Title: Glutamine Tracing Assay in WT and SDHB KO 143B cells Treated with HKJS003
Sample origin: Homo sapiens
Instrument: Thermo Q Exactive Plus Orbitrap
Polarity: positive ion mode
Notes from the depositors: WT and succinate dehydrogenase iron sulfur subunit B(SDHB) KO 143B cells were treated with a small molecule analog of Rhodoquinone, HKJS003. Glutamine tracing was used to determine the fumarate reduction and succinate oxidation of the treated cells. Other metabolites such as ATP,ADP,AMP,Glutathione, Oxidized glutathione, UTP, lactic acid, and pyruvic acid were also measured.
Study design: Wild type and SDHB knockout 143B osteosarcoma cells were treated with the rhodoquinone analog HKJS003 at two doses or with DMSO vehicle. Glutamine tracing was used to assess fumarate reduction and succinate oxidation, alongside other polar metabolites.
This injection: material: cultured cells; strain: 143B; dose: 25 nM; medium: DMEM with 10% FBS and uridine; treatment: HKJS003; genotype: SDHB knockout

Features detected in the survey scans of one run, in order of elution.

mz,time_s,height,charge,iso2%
248.237,920,3.0e4,-,-
300.253,920,2.5e4,-,-
118.082,921,6.2e4,-,-
212.033,921,2.7e4,-,-
214.981,921,2.5e4,-,-
246.170,923,2.7e4,-,-
225.149,923,2.4e4,-,-
140.071,923,2.0e4,-,-
229.236,924,2.7e4,-,-
169.122,924,2.6e4,-,-
74.094,926,1.1e5,-,-
88.079,926,4.0e4,-,-
94.046,926,3.2e4,-,-
105.070,926,3.0e4,-,-
163.033,927,3.1e4,-,-
289.274,927,3.1e4,-,-
100.040,927,2.8e4,-,-
340.268,927,2.6e4,-,-
170.154,928,3.6e4,-,-
158.922,928,2.8e4,-,-
218.949,928,2.8e4,-,-
140.972,928,2.6e4,-,-
178.159,928,2.1e4,-,-
172.112,930,3.2e4,-,-
482.405,930,3.0e4,-,-
378.901,931,2.3e4,-,-
230.139,933,3.2e4,-,-
180.045,933,3.1e4,-,-
220.206,933,2.9e4,-,-
237.164,933,2.8e4,-,-
161.096,933,2.8e4,-,-
193.123,934,3.5e4,-,-
212.165,934,2.4e4,-,-
224.882,934,2.4e4,-,-
398.265,934,2.4e4,-,-
198.124,934,1.9e4,-,-
108.058,937,2.6e4,-,-
120.056,937,2.4e4,-,-
383.218,937,2.3e4,-,-
256.984,939,4.6e4,-,-
154.913,939,3.1e4,-,-
239.164,939,2.6e4,-,-
149.096,942,3.9e4,-,-
250.051,942,3.2e4,-,-
198.149,942,2.8e4,-,-
298.020,942,2.8e4,-,-
133.101,942,2.6e4,-,-
139.112,942,2.2e4,-,-
118.083,943,4.6e4,-,-
137.096,943,2.7e4,-,-
126.075,943,2.5e4,-,-
74.061,944,4.2e5,-,-
118.082,944,5.6e4,-,-
285.200,944,3.7e4,-,-
400.244,944,3.1e4,-,-
214.981,944,2.6e4,-,-
340.268,944,2.3e4,-,-
107.061,946,3.5e4,-,-
151.112,946,2.4e4,-,-
131.156,947,3.0e4,-,-
96.064,947,2.7e4,-,-
118.091,949,5.3e4,-,-
130.164,949,5.3e4,-,-
223.118,949,3.4e4,-,-
150.078,949,2.7e4,-,-
163.033,949,2.7e4,-,-
226.904,949,2.5e4,-,-
212.085,949,2.2e4,-,-
222.921,950,3.4e4,-,-
238.228,950,3.3e4,-,-
145.142,952,2.4e4,-,-
394.353,952,2.2e4,-,-
169.097,953,3.6e4,-,-
222.962,953,3.6e4,-,-
152.082,953,3.6e4,-,-
304.175,953,3.3e4,-,-
398.265,953,2.8e4,-,-
137.984,955,3.3e4,-,-
133.101,955,3.2e4,-,-
111.081,955,3.1e4,-,-
135.117,955,2.9e4,-,-
102.067,955,2.3e4,-,-
188.107,955,2.2e4,-,-
375.013,956,3.2e4,-,-
103.006,956,3.1e4,-,-
99.045,956,2.5e4,-,-
173.129,956,2.4e4,-,-
175.090,956,2.4e4,-,-
225.149,956,2.1e4,-,-
117.139,957,3.0e4,-,-
203.934,957,2.8e4,-,-
482.405,957,2.8e4,-,-
180.067,959,2.4e4,-,-
301.992,960,2.7e4,-,-
127.112,960,2.6e4,-,-
166.098,960,2.5e4,-,-
131.082,960,2.3e4,-,-
172.112,962,3.2e4,-,-
84.064,962,3.2e4,-,-
106.053,962,2.7e4,-,-
